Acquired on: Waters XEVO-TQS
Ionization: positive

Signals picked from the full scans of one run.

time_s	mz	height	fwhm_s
1372	264.993	4.1e7	206
1372	264.865	3.6e7	218
1372	264.673	3.1e7	196
1372	186.651	9.7e6	89
1375	264.801	3.4e7	212
1378	187.099	1.2e7	108
1378	253.280	1.1e7	177
1378	104.916	1.1e7	111
1378	186.843	1.1e7	152
1378	187.163	1.0e7	120
1378	186.715	9.7e6	108
1382	268.962	2.9e7	85
1382	269.026	2.8e7	89
1382	264.609	2.7e7	212
1382	252.960	2.5e7	139
1382	252.896	2.5e7	193
1382	252.704	2.2e7	183
1382	268.449	1.9e7	89
1382	265.953	9.6e6	206
1382	186.587	9.6e6	117
1385	269.090	2.5e7	101
1385	264.545	2.2e7	215
1388	264.929	3.7e7	212
1388	268.578	2.6e7	85
1388	253.024	2.2e7	190
1388	263.137	1.5e7	89
1388	264.481	1.2e7	158
1391	268.898	2.8e7	98
1391	268.770	2.8e7	95
1391	252.832	2.3e7	177
1391	268.513	2.2e7	82
1391	252.640	2.1e7	161
1391	262.817	1.8e7	114
1391	253.216	1.6e7	199
1391	265.377	1.4e7	187
1391	252.448	1.1e7	212
1391	432.815	1.0e7	82
1394	268.833	2.9e7	95
1394	269.154	2.3e7	92
1394	252.768	2.2e7	199
1394	253.152	2.1e7	165
1394	262.561	1.7e7	111
1394	252.512	1.6e7	158
1394	269.218	1.5e7	70
1394	263.201	1.0e7	101
1394	333.607	9.7e6	351
1397	252.576	1.9e7	171
1397	262.625	1.6e7	111
1397	262.497	1.4e7	85
1397	345.000	1.4e7	101
1397	344.808	1.4e7	104
1397	344.936	1.3e7	111
1397	344.872	1.3e7	108
1397	345.064	1.3e7	108
1397	186.907	1.3e7	104
1397	262.433	1.2e7	104
1397	344.552	1.2e7	92
1397	186.779	1.1e7	101
1397	345.128	9.8e6	108
1397	105.108	9.7e6	120
1397	104.980	9.6e6	108
1401	268.706	2.9e7	89
1401	268.641	2.6e7	98
1401	262.945	1.9e7	104
1401	262.881	1.8e7	104
1401	344.744	1.5e7	85
1401	344.680	1.3e7	89
1401	344.424	1.2e7	82
1401	344.488	1.1e7	95
1401	432.943	9.8e6	92
1404	263.009	1.8e7	104
1404	344.616	1.4e7	82
1404	268.385	1.2e7	82
1407	262.753	1.9e7	95
1407	262.689	1.9e7	104
1407	263.073	1.6e7	104
1407	187.035	1.1e7	108
1420	328.934	1.1e7	187
1420	329.062	1.0e7	177
1426	217.245	9.9e6	351
